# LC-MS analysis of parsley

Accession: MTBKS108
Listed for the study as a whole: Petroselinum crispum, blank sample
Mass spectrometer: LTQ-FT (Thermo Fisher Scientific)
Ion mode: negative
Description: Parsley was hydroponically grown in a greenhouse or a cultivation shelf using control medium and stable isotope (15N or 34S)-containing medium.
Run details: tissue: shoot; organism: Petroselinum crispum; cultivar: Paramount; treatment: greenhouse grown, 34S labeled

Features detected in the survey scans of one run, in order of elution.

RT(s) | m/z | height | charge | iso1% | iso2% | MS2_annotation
2848 | 465.1981 | 3.3e5 | 1 | 22 | - |
2848 | 911.4134 | 1.5e5 | - | - | - |
2852 | 1243.2978 | 3.2e5 | 1 | 65 | 43 |
2852 | 1069.3392 | 2.3e5 | 1 | 44 | - |
2859 | 649.1402 | 5.1e6 | 1 | 32 | 9 |
2859 | 605.1508 | 4.4e6 | 1 | 31 | 8 |
2859 | 1299.2868 | 1.1e6 | 1 | 69 | 30 |
2859 | 545.1304 | 4.2e5 | 1 | 30 | 5 |
2859 | 1213.2883 | 1.4e5 | 1 | 59 | - |
2866 | 573.1823 | 3.4e5 | 1 | 33 | 6 |
2866 | 487.1479 | 1.5e5 | 1 | 26 | - |
2872 | 577.2864 | 1.8e5 | 1 | 30 | - |
2872 | 695.1468 | 1.5e5 | - | - | - |
2883 | 431.0985 | 2.2e6 | 1 | 23 | 4 |
2883 | 863.2019 | 3.9e5 | - | - | - |
2883 | 735.2136 | 2.9e5 | 1 | 35 | - |
2883 | 371.1713 | 2.2e5 | 1 | 17 | - |
2883 | 847.2660 | 2.0e5 | - | - | - |
2887 | 1081.2430 | 2.7e5 | 1 | 57 | - |
2887 | 677.2830 | 2.1e5 | 1 | 42 | - |
2887 | 491.2136 | 1.5e5 | 1 | 25 | - |
2891 | 467.2135 | 5.2e5 | 1 | 24 | - |
2891 | 523.1822 | 2.0e5 | 1 | 23 | - |
2891 | 721.1249 | 1.9e5 | 1 | 31 | - |
2894 | 1117.3608 | 2.6e5 | 1 | 51 | - |
2894 | 1065.3029 | 1.7e5 | 1 | 51 | - |
2897 | 605.1506 | 9.9e6 | 1 | 31 | 13 |
2897 | 651.1516 | 1.7e6 | 1 | 31 | 8 |
2897 | 975.7185 | 4.8e5 | 1 | 20 | - |
2897 | 1301.8054 | 2.0e5 | - | - | - |
2897 | 976.2213 | 1.8e5 | - | - | - |
2908 | 1299.7850 | 1.7e6 | 1 | 45 | - |
2911 | 1299.2834 | 1.4e7 | 1 | 65 | 26 |
2920 | 1121.2974 | 2.2e5 | 1 | 64 | - |
2930 | 649.1399 | 8.2e6 | 1 | 32 | - |
2930 | 974.2137 | 1.5e6 | 2 | 94 | - |
2934 | 529.1928 | 2.6e5 | 1 | 23 | - |
2936 | 1314.2902 | 5.2e5 | 2 | 131 | - |
2936 | 1065.3053 | 2.3e5 | 1 | 51 | - |
2940 | 1329.2966 | 3.4e6 | 1 | 72 | 28 |
2940 | 1329.7984 | 6.7e5 | 1 | 41 | - |
2940 | 989.2193 | 4.8e5 | 2 | 97 | - |
2940 | 719.1823 | 1.8e5 | 1 | 40 | - |
2940 | 491.2135 | 1.6e5 | 1 | 27 | - |
2942 | 1004.2253 | 2.7e5 | 2 | 86 | - |
2945 | 1344.3030 | 3.1e5 | 2 | 141 | - |
2945 | 1359.8010 | 1.7e5 | 1 | 53 | - |
2948 | 635.1613 | 4.0e6 | 1 | 32 | - |
2948 | 1095.3184 | 3.4e5 | 1 | 58 | - |
2948 | 371.1711 | 1.5e5 | - | - | - |
2951 | 625.3075 | 5.1e5 | 1 | 32 | 10 |
2963 | 1359.3033 | 3.4e6 | 1 | 66 | 35 |
2963 | 1019.2273 | 1.6e5 | 2 | 111 | - |
2963 | 299.0562 | 1.6e5 | 1 | 16 | - |
2967 | 679.1506 | 7.0e6 | 1 | 33 | 18 |
2971 | 637.1704 | 4.8e5 | 1 | 22 | 5 |
2974 | 1107.2824 | 1.4e6 | 1 | 52 | 31 |
2974 | 383.1346 | 1.2e6 | 1 | 21 | 4 |
2974 | 855.2546 | 6.8e5 | 1 | 43 | 14 |
2974 | 1357.4373 | 2.3e5 | 1 | 69 | - |
2977 | 677.2823 | 1.1e6 | 1 | 44 | 10 |
2977 | 1077.2680 | 2.7e5 | 1 | 36 | 16 |
2977 | 1105.4137 | 2.4e5 | - | - | - |
2981 | 491.2133 | 2.2e5 | 1 | 21 | - |
2990 | 649.1388 | 1.4e6 | 1 | 32 | 10 |
2994 | 1415.2959 | 4.6e5 | 1 | 76 | 36 |
2998 | 735.1407 | 9.4e6 | 1 | 36 | 10 |
2998 | 647.1617 | 3.7e6 | 1 | 33 | - |
2998 | 1471.2876 | 7.6e5 | 1 | 79 | 33 |
2998 | 587.1411 | 3.6e5 | 1 | 29 | - |
2998 | 1103.2183 | 3.3e5 | 2 | 109 | - |
2998 | 1471.7909 | 2.1e5 | 1 | 46 | - |
2998 | 1060.2144 | 1.8e5 | 2 | 105 | - |
2998 | 1163.2753 | 1.8e5 | 1 | 58 | - |
2998 | 1428.2837 | 1.5e5 | 2 | 148 | - |
3002 | 1385.2856 | 2.7e5 | 1 | 73 | 30 |
3005 | 511.1460 | 2.4e5 | 1 | 24 | - |
3009 | 663.1932 | 6.1e5 | 1 | 33 | 9 |
3009 | 635.2572 | 1.5e5 | 1 | 35 | - |
3014 | 821.2141 | 3.4e5 | 1 | 38 | 12 |
3018 | 605.1511 | 1.2e6 | 1 | 29 | 12 | C28H29O15-
3018 | 1097.3744 | 2.0e5 | 1 | 59 | 26 |
3022 | 493.2291 | 7.6e5 | 1 | 24 | 5 |
3022 | 447.2240 | 7.4e5 | 1 | 22 | 5 |
3022 | 467.2136 | 3.2e5 | 1 | 23 | - |
3022 | 667.3182 | 2.4e5 | 1 | 32 | 8 |
3022 | 1183.3742 | 1.4e5 | 1 | 66 | 21 |
3026 | 711.3072 | 6.7e5 | 1 | 36 | 11 |
3026 | 691.1515 | 5.4e5 | 1 | 35 | 13 |
3026 | 489.1979 | 1.5e5 | 1 | 22 | - |
3040 | 1167.2442 | 4.0e5 | 1 | 59 | 21 |
3042 | 1035.2034 | 6.1e6 | 1 | 53 | 20 |
3042 | 269.0458 | 2.9e6 | 1 | 16 | 2 |
3042 | 473.1092 | 1.6e6 | 1 | 25 | 5 |
3042 | 517.0989 | 1.0e6 | - | - | - |
3042 | 1253.2457 | 4.6e5 | 1 | 62 | 24 |
3042 | 311.0562 | 2.3e5 | 1 | 16 | - |
3042 | 1294.2542 | 2.1e5 | 2 | 119 | - |
3042 | 935.2811 | 2.0e5 | 1 | 45 | 24 |
3045 | 765.1513 | 5.5e5 | 1 | 36 | 12 |
3045 | 1283.2573 | 1.8e5 | 1 | 64 | 28 |
3052 | 575.1410 | 1.5e5 | 1 | 30 | - |
3056 | 501.1613 | 3.9e5 | 1 | 26 | - |
3056 | 965.3298 | 2.9e5 | 1 | 52 | 18 |
3060 | 493.2292 | 5.7e5 | 1 | 25 | - |
3060 | 447.2239 | 3.7e5 | 1 | 23 | - |
3060 | 709.1769 | 2.4e5 | 1 | 38 | - |
3060 | 553.2139 | 1.8e5 | 1 | 26 | - |
3073 | 691.1903 | 2.0e5 | 1 | 43 | - |
3076 | 1065.2140 | 7.2e5 | 1 | 57 | 22 |
3076 | 735.1806 | 4.7e5 | 1 | 37 | 14 |
3079 | 1095.2250 | 1.2e6 | 1 | 55 | 20 |
3079 | 299.0562 | 1.1e6 | 1 | 17 | 2 |
3079 | 677.1722 | 5.9e5 | 1 | 33 | - |
3079 | 635.2557 | 3.9e5 | 1 | 31 | 8 |
3083 | 650.1443 | 5.0e5 | - | - | - |
3083 | 675.2666 | 4.5e5 | 1 | 39 | 10 |
3083 | 1197.2560 | 4.2e5 | 1 | 58 | 22 |
3083 | 1299.2818 | 2.5e5 | 1 | 67 | - |
3086 | 816.1994 | 1.5e5 | 1 | 39 | - |
3091 | 613.2502 | 1.5e5 | - | - | - |
3097 | 503.1195 | 1.1e6 | 1 | 26 | 5 |
3097 | 547.1098 | 1.1e6 | 1 | 28 | 6 |
3100 | 1139.3080 | 1.5e5 | 1 | 46 | - |
3104 | 591.1935 | 5.1e5 | 1 | 30 | - |
3104 | 547.2030 | 4.3e5 | - | - | - |
3104 | 777.1880 | 1.6e5 | 1 | 43 | 12 |
3112 | 855.1989 | 1.9e5 | 1 | 49 | - |
3118 | 599.1982 | 3.7e5 | 1 | 28 | 6 |
3118 | 689.3022 | 1.5e5 | 1 | 32 | - |
3137 | 447.2238 | 1.1e6 | 1 | 24 | 4 |
3137 | 493.2289 | 1.1e6 | 1 | 23 | 5 |
3141 | 749.1922 | 2.2e6 | 1 | 37 | 14 |
3141 | 605.1509 | 1.8e6 | 1 | 29 | 8 |
3141 | 705.2029 | 7.9e5 | 1 | 36 | 13 |
3141 | 691.1516 | 5.0e5 | 1 | 37 | - |
3141 | 647.1605 | 4.1e5 | 1 | 31 | - |
3141 | 651.1546 | 3.2e5 | 1 | 30 | 8 |
3141 | 1197.4236 | 2.0e5 | - | - | - |
3145 | 1299.2935 | 1.5e5 | 1 | 64 | - |
3148 | 423.2235 | 5.9e5 | 1 | 21 | 4 |
3148 | 469.2291 | 3.4e5 | 1 | 24 | - |
3148 | 907.2868 | 1.5e5 | 1 | 45 | 14 |
3157 | 719.2190 | 1.2e6 | 1 | 39 | 10 |
3161 | 693.1669 | 1.1e6 | 1 | 34 | 11 |
3165 | 883.2298 | 3.0e5 | 1 | 47 | 14 |
3179 | 825.1881 | 2.5e5 | 1 | 41 | 14 |
3190 | 795.1774 | 6.0e5 | 1 | 41 | 13 |
3190 | 751.1881 | 2.5e5 | 1 | 40 | 11 |
3190 | 533.1774 | 1.7e5 | 1 | 29 | - |
3195 | 847.2305 | 1.9e5 | 1 | 43 | - |
3211 | 447.2239 | 3.3e5 | 1 | 25 | 3 |
3211 | 493.2289 | 2.4e5 | 1 | 23 | 5 |
3233 | 633.1456 | 9.5e5 | 1 | 34 | 10 |
3233 | 589.1561 | 6.7e5 | 1 | 31 | 8 |
3242 | 423.2235 | 1.9e5 | 1 | 21 | - |
3247 | 623.1985 | 1.7e5 | 1 | 32 | 8 |
3254 | 815.2781 | 1.4e5 | 1 | 41 | - |
3263 | 653.1507 | 1.0e6 | 1 | 35 | 10 |
3268 | 805.2189 | 1.8e6 | 1 | 41 | 12 |
3268 | 761.2308 | 5.3e5 | 1 | 38 | 12 |
3277 | 633.1850 | 1.7e5 | 1 | 31 | - |
3277 | 593.1297 | 1.6e5 | 1 | 34 | - |
3291 | 577.2863 | 1.8e5 | 1 | 28 | 5 |
3296 | 507.1870 | 2.6e5 | 1 | 29 | 5 |
3300 | 623.1401 | 2.7e6 | 1 | 34 | 8 |
3300 | 1247.2852 | 1.8e5 | 1 | 78 | - |
3304 | 683.1614 | 1.6e5 | 1 | 35 | - |
3310 | 471.1297 | 7.8e5 | 1 | 25 | 5 |
3315 | 1081.4114 | 2.7e5 | 1 | 55 | 22 |
3344 | 949.3336 | 3.0e5 | 1 | 49 | - |
3344 | 653.1515 | 2.9e5 | 1 | 37 | - |
3348 | 745.2351 | 2.0e5 | 1 | 38 | 10 |
3348 | 577.2868 | 1.5e5 | 1 | 33 | - |
3352 | 615.1718 | 4.2e6 | 1 | 33 | 8 |
3352 | 1231.3493 | 1.4e5 | 1 | 66 | 29 |
3355 | 513.1403 | 2.1e6 | 1 | 28 | 7 |
3355 | 1173.3085 | 1.1e6 | 1 | 63 | 29 |
3355 | 469.1510 | 1.9e5 | 1 | 25 | - |
3358 | 1115.2680 | 1.8e6 | 1 | 61 | 28 |
3361 | 557.1299 | 8.1e6 | 1 | 30 | 8 |
3369 | 471.1300 | 7.4e5 | 1 | 27 | 5 |
3369 | 1029.2668 | 3.2e5 | 1 | 57 | 23 |
3383 | 1167.4112 | 2.2e5 | 1 | 62 | 23 |
3399 | 1231.8452 | 1.7e5 | - | - | - |
3402 | 615.1714 | 2.8e7 | 1 | 33 | 8 |
3402 | 1231.3478 | 1.0e7 | 1 | 67 | 27 |
3402 | 1294.4683 | 2.1e5 | - | - | - |
3402 | 1335.3603 | 2.1e5 | 1 | 67 | 29 |
3402 | 719.1824 | 2.1e5 | 1 | 32 | - |
3402 | 678.2879 | 2.0e5 | 1 | 37 | - |
3408 | 1087.3088 | 8.4e5 | 1 | 63 | 25 |
3412 | 1173.3076 | 6.8e6 | 1 | 64 | 24 |
3415 | 471.1301 | 1.3e6 | 1 | 27 | 6 |
3415 | 1029.2675 | 1.2e6 | 1 | 58 | - |
3415 | 1423.8534 | 2.9e5 | - | - | - |
3418 | 469.1514 | 4.1e5 | 1 | 24 | - |
3418 | 1424.3554 | 2.2e5 | - | - | - |
3418 | 959.3219 | 1.4e5 | 1 | 58 | - |
3425 | 557.1299 | 2.3e7 | 1 | 30 | 7 |
3428 | 1115.2638 | 2.6e7 | 1 | 60 | 23 |
3428 | 349.0932 | 3.5e5 | 1 | 21 | - |
3428 | 163.0402 | 3.2e5 | 1 | 11 | - |
3431 | 1394.3342 | 7.2e5 | 2 | 153 | - |
3431 | 1115.7638 | 3.0e5 | - | - | - |
3434 | 513.1402 | 7.4e6 | 1 | 29 | 6 |
3457 | 831.2348 | 4.1e5 | 1 | 41 | - |
3474 | 801.2019 | 1.5e5 | 1 | 41 | 17 |
3498 | 925.4799 | 2.0e5 | 1 | 53 | - |
3522 | 471.1297 | 9.6e5 | 1 | 26 | 5 |
3526 | 733.1979 | 1.0e6 | 1 | 37 | 12 |
3526 | 689.2078 | 6.0e5 | 1 | 37 | 9 |
3557 | 615.1716 | 6.3e5 | 1 | 32 | 8 |
3563 | 933.3184 | 1.5e5 | 1 | 57 | 19 |
3569 | 689.2080 | 1.6e5 | 1 | 38 | - |
3592 | 981.3020 | 2.0e5 | 1 | 54 | 17 |
3597 | 513.1399 | 6.7e5 | 1 | 29 | 5 |
3597 | 557.1299 | 4.8e5 | 1 | 29 | 7 |
3631 | 1029.2660 | 2.1e5 | 1 | 55 | 21 |
3646 | 1115.2654 | 3.1e5 | 1 | 61 | - |
3663 | 649.1403 | 1.5e5 | 1 | 30 | - |
3718 | 855.3864 | 2.3e5 | 1 | 41 | - |
3812 | 1034.4904 | 1.6e5 | 1 | 53 | 16 |
3861 | 926.4484 | 4.7e5 | 1 | 49 | 14 |
3861 | 924.4522 | 2.1e5 | 1 | 54 | - |
3861 | 1004.4795 | 1.7e5 | 1 | 50 | 15 |
3939 | 693.3332 | 5.2e5 | 1 | 35 | 9 |
3939 | 647.3279 | 1.8e5 | 1 | 34 | - | C31H42F3N8O4-
4331 | 721.3641 | 1.5e6 | 1 | 37 | 10 |
4331 | 675.3601 | 4.2e5 | 1 | 36 | 10 |
4402 | 531.2805 | 8.7e5 | 1 | 29 | 6 |
4402 | 485.2764 | 2.3e5 | 1 | 29 | 5 |
4412 | 737.3524 | 1.8e5 | 1 | 45 | 12 |
4416 | 721.3626 | 2.6e5 | 1 | 37 | 11 |
4424 | 251.0713 | 3.3e6 | 1 | 18 | 1 |
4459 | 293.1758 | 8.0e5 | 1 | 20 | 2 |
4459 | 236.1055 | 2.1e5 | 1 | 13 | - |
4459 | 221.1550 | 1.8e5 | 1 | 15 | - |
4459 | 587.3584 | 1.4e5 | 1 | 38 | 8 |
4501 | 474.2625 | 1.9e5 | 1 | 26 | 5 |
4561 | 727.2385 | 7.9e5 | 1 | 44 | 12 |
4567 | 641.3543 | 2.0e5 | 1 | 37 | 10 |
4587 | 723.3799 | 3.4e5 | 1 | 39 | 10 |
4610 | 562.3153 | 3.5e5 | 1 | 30 | 6 |
4669 | 1468.0952 | 4.1e5 | - | - | - |
4709 | 476.2781 | 6.7e5 | 1 | 26 | 5 |
4772 | 699.3803 | 7.2e5 | 1 | 36 | 9 |
4777 | 653.3751 | 3.1e5 | 1 | 34 | 9 |
4785 | 476.2782 | 9.0e5 | 1 | 25 | 5 |
4819 | 824.5444 | 3.8e5 | 1 | 48 | 14 | C45H79NO10P-
4841 | 564.3303 | 9.1e5 | 1 | 30 | 6 |
4872 | 559.3126 | 5.1e5 | 1 | 31 | 7 |
4924 | 564.3301 | 1.6e6 | 1 | 30 | 6 |
4930 | 504.3097 | 2.2e5 | 1 | 27 | 5 |
4945 | 559.3125 | 1.5e5 | 1 | 29 | 6 |
4993 | 431.2438 | 1.3e6 | 1 | 27 | 5 |
5020 | 452.2781 | 1.1e6 | 1 | 24 | 4 |
5043 | 431.2441 | 2.3e5 | 1 | 27 | 5 |
5232 | 540.3305 | 1.4e6 | 1 | 28 | 6 |
5232 | 480.3098 | 2.1e5 | 1 | 24 | 5 |
5524 | 915.4946 | 2.6e5 | 1 | 48 | 16 |
5524 | 869.4902 | 2.1e5 | 1 | 49 | 16 |
5621 | 831.5035 | 2.2e5 | - | - | - |
5715 | 679.4061 | 1.2e6 | 1 | 40 | 10 |
5725 | 725.4126 | 7.2e5 | 1 | 42 | 11 |
5755 | 737.4117 | 3.3e5 | 1 | 43 | 10 |
5968 | 919.5206 | 1.6e5 | 1 | 58 | - |
6012 | 821.4698 | 4.1e5 | 1 | 48 | 15 |
6023 | 804.5759 | 1.7e5 | 1 | 50 | 13 | C43H83NO10P-
6043 | 753.4428 | 8.0e5 | 1 | 45 | 12 |
6043 | 707.4381 | 5.3e5 | 1 | 43 | - |
6043 | 821.4727 | 1.9e5 | 1 | 48 | - |
6057 | 765.4434 | 2.6e5 | 1 | 46 | 13 |
6085 | 937.6099 | 4.7e5 | 1 | 55 | 16 |
6099 | 807.4902 | 6.0e5 | 1 | 48 | 14 |
6119 | 963.6264 | 6.6e5 | 1 | 56 | 18 |
6138 | 805.4768 | 2.1e5 | 1 | 48 | - |
6260 | 907.5419 | 2.1e5 | 1 | 53 | 19 |
6265 | 953.5477 | 1.7e6 | 1 | 54 | 18 |
6297 | 989.6418 | 2.5e5 | 1 | 55 | - |
